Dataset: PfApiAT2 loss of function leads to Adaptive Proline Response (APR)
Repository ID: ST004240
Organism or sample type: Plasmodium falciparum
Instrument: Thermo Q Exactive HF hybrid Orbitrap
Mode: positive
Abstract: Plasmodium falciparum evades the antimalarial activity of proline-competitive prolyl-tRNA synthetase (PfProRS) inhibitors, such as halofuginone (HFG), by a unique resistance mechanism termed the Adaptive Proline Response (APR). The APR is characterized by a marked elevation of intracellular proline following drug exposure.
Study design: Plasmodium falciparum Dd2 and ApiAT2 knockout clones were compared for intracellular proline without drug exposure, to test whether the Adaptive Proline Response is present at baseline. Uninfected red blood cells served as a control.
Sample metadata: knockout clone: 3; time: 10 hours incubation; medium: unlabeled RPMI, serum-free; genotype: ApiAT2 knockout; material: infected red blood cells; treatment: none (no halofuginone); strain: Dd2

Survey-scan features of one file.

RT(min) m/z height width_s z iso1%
13.69 129.139 2.8e6 4 - -
13.70 118.086 1.1e6 4 - -
13.70 186.214 5.5e5 9 - -
13.71 187.218 2.9e5 3 - -
13.75 112.112 6.0e5 3 - -
13.75 186.213 5.7e5 6 - -
13.76 102.128 1.7e6 3 - -
13.77 129.139 2.7e6 3 - -
13.79 118.086 1.0e6 4 - -
13.81 187.219 2.9e5 1 - -
13.82 72.081 9.2e5 18 - -
13.82 186.213 6.1e5 5 - -
13.82 129.139 2.8e6 3 - -
13.82 102.128 1.7e6 3 - -
13.82 124.087 3.5e5 46 - -
13.83 184.986 3.3e5 2 - -
13.84 187.218 3.0e5 2 - -
13.85 141.958 1.9e6 34 - -
13.86 102.128 1.7e6 3 - -
13.86 186.213 6.5e5 10 - -
13.86 112.112 6.3e5 6 - -
13.87 75.100 1.1e6 3 - -
13.87 129.139 2.7e6 3 - -
13.91 118.086 1.1e6 11 - -
13.92 187.219 3.1e5 6 - -
13.93 102.128 1.7e6 2 - -
13.93 129.139 2.7e6 4 - -
13.93 112.112 5.9e5 6 - -
13.93 187.219 3.2e5 4 - -
13.95 75.100 1.1e6 20 - -
13.95 102.128 1.6e6 2 - -
13.99 102.128 1.6e6 2 - -
14.00 186.213 5.8e5 7 - -
14.01 72.081 7.7e5 3 - -
14.02 129.139 2.6e6 3 - -
14.05 72.081 8.4e5 2 - -
14.05 186.213 5.8e5 10 - -
14.05 187.219 2.8e5 3 - -
14.07 129.139 2.4e6 1 - -
14.07 118.086 1.0e6 18 - -
14.07 112.112 5.9e5 8 - -
14.09 72.081 7.5e5 5 - -
14.09 104.107 7.1e5 2 1 4
14.09 129.139 2.4e6 2 - -
14.12 129.139 2.4e6 3 - -
14.12 102.128 1.7e6 1 - -
14.13 721.334 2.7e5 4 - -
14.13 797.054 2.7e5 4 - -
14.14 102.128 1.5e6 2 - -
14.16 129.139 2.2e6 2 - -
14.16 186.213 5.8e5 11 - -
14.17 187.219 2.9e5 3 - -
14.17 797.105 3.0e5 3 - -
14.18 721.239 3.4e5 2 - -
14.18 118.065 6.7e5 30 - -
14.19 102.128 1.5e6 3 - -
14.19 112.112 4.9e5 7 - -
14.20 797.158 4.2e5 1 1 28
14.22 796.999 3.5e5 2 - -
14.22 129.139 2.1e6 4 - -
14.24 757.399 2.9e5 6 - -
14.25 721.333 3.4e5 2 1 48
14.27 129.139 2.0e6 1 - -
14.27 102.128 1.5e6 5 - -
14.27 186.213 5.0e5 8 - -
14.28 75.100 8.9e5 1 - -
14.28 757.249 3.3e5 2 - -
14.30 75.100 1.0e6 2 - -
14.32 75.100 9.9e5 2 - -
14.33 186.213 5.3e5 12 - -
14.34 129.139 2.1e6 7 - -
14.34 102.128 1.6e6 6 - -
14.34 72.081 7.3e5 12 - -
14.34 112.112 4.7e5 7 - -
14.36 118.086 9.8e5 3 - -
14.38 72.081 7.1e5 2 - -
14.38 797.210 2.9e5 3 - -
14.40 118.086 9.2e5 5 - -
14.40 72.081 6.7e5 3 - -
14.41 129.139 2.1e6 2 - -
14.44 186.213 5.6e5 6 - -
14.44 112.112 4.9e5 6 - -
14.44 124.087 3.2e5 6 - -
14.44 129.139 2.2e6 3 - -
14.46 75.100 1.2e6 7 - -
14.47 187.218 2.7e5 1 - -
14.48 141.958 1.9e6 59 - -
14.48 102.128 1.6e6 5 - -
14.48 186.214 5.4e5 6 - -
14.49 118.086 1.0e6 2 - -
14.50 186.213 6.7e5 5 - -
14.52 129.139 2.3e6 3 - -
14.52 118.086 1.1e6 11 - -
14.52 112.112 5.3e5 23 - -
14.54 102.128 1.6e6 2 - -
14.55 187.218 2.7e5 5 - -
14.57 102.128 1.5e6 1 - -
14.58 186.213 6.2e5 9 - -
14.58 129.139 2.5e6 3 - -
14.58 102.128 1.8e6 4 - -
14.58 125.986 1.2e6 70 - -
14.58 75.100 1.2e6 10 - -
14.58 72.081 9.7e5 10 - -
14.58 167.013 7.1e5 259 - -
14.58 144.982 4.7e5 52 - -
14.58 124.087 3.3e5 6 - -
14.63 186.214 5.9e5 4 - -
14.64 118.065 6.1e5 16 - -
14.65 102.128 1.6e6 3 - -
14.66 186.213 5.3e5 3 - -
14.68 102.128 1.5e6 2 - -
14.68 72.081 6.9e5 4 - -
14.69 118.086 9.2e5 1 - -
14.69 187.219 2.7e5 3 - -
14.71 129.139 2.2e6 3 - -
14.71 186.213 5.6e5 5 - -
14.71 83.060 3.0e5 15 - -
14.72 102.128 1.5e6 2 - -
14.72 118.086 1.0e6 7 - -
14.72 72.081 7.0e5 5 - -
14.74 124.087 2.9e5 7 - -
14.76 186.213 5.5e5 7 - -
14.77 129.139 2.3e6 5 - -
14.78 187.219 3.1e5 5 - -
14.78 124.087 3.1e5 5 - -
14.80 129.139 2.0e6 1 - -
14.80 72.081 7.0e5 3 - -
14.82 102.128 1.7e6 5 - -
14.82 118.065 6.0e5 5 - -
14.83 129.139 2.2e6 1 - -
14.83 186.213 5.9e5 8 - -
14.83 124.087 2.8e5 2 - -
14.84 125.986 8.8e5 16 1 5
14.84 72.081 7.5e5 2 - -
14.85 118.086 1.1e6 10 - -
14.86 186.214 5.9e5 6 - -
14.86 124.087 3.1e5 7 - -
14.87 72.081 6.7e5 7 - -
14.87 83.060 3.3e5 18 - -
14.87 100.112 2.9e5 61 - -
14.87 187.219 2.8e5 2 - -
14.88 129.139 2.0e6 2 - -
14.88 102.128 1.6e6 4 - -
14.91 129.139 2.1e6 1 - -
14.91 186.214 5.6e5 6 - -
14.92 187.218 3.1e5 3 - -
14.94 129.139 2.2e6 3 - -
14.94 118.065 6.2e5 6 - -
14.95 102.128 1.6e6 3 - -
14.97 129.139 2.0e6 4 - -
14.97 186.213 6.2e5 10 - -
14.99 124.087 2.9e5 2 - -
15.00 102.128 1.6e6 5 - -
15.00 72.081 7.7e5 6 - -
15.04 187.218 2.9e5 4 - -
15.05 118.086 9.8e5 3 - -
15.08 118.086 1.1e6 2 - -
15.08 112.112 5.1e5 28 - -
15.09 72.081 6.8e5 1 - -
15.11 102.128 1.7e6 1 - -
15.11 187.219 3.0e5 2 - -
15.11 124.087 2.9e5 2 - -
15.12 118.086 1.0e6 2 - -
15.14 102.128 1.7e6 3 - -
15.14 75.100 1.1e6 2 - -
15.15 129.139 2.1e6 10 - -
15.15 186.213 6.7e5 12 - -
15.15 124.087 3.0e5 5 - -
15.15 187.219 2.9e5 5 - -
15.18 118.086 1.1e6 4 - -
15.21 186.213 5.5e5 5 - -
15.21 72.081 6.6e5 7 - -
15.22 118.086 9.7e5 1 - -
15.23 187.219 3.0e5 5 - -
15.24 129.139 2.1e6 6 - -
15.24 125.986 8.5e5 14 - -
15.24 102.128 1.7e6 6 - -
15.24 124.087 3.1e5 7 - -
15.27 72.081 6.0e5 1 - -
15.27 186.213 6.6e5 7 1 7
15.28 102.128 1.6e6 2 - -
15.30 102.128 1.6e6 5 - -
15.30 131.162 6.9e5 49 - -
15.30 187.219 2.8e5 2 - -
15.30 118.086 1.0e6 5 - -
15.30 118.065 6.7e5 17 - -
15.31 72.081 6.5e5 2 - -
15.32 129.139 2.1e6 3 - -
15.32 186.214 6.1e5 6 - -
15.32 187.219 3.3e5 3 1 18
15.34 118.086 1.1e6 3 - -
15.36 118.086 9.8e5 1 - -
15.37 72.081 6.4e5 4 - -
15.37 112.112 3.8e5 2 - -
15.38 102.128 1.6e6 2 - -
15.39 118.065 6.1e5 2 - -
15.39 186.213 6.7e5 9 - -
15.41 129.139 1.9e6 3 - -
15.41 72.081 6.3e5 2 - -
15.41 125.986 9.5e5 36 1 4
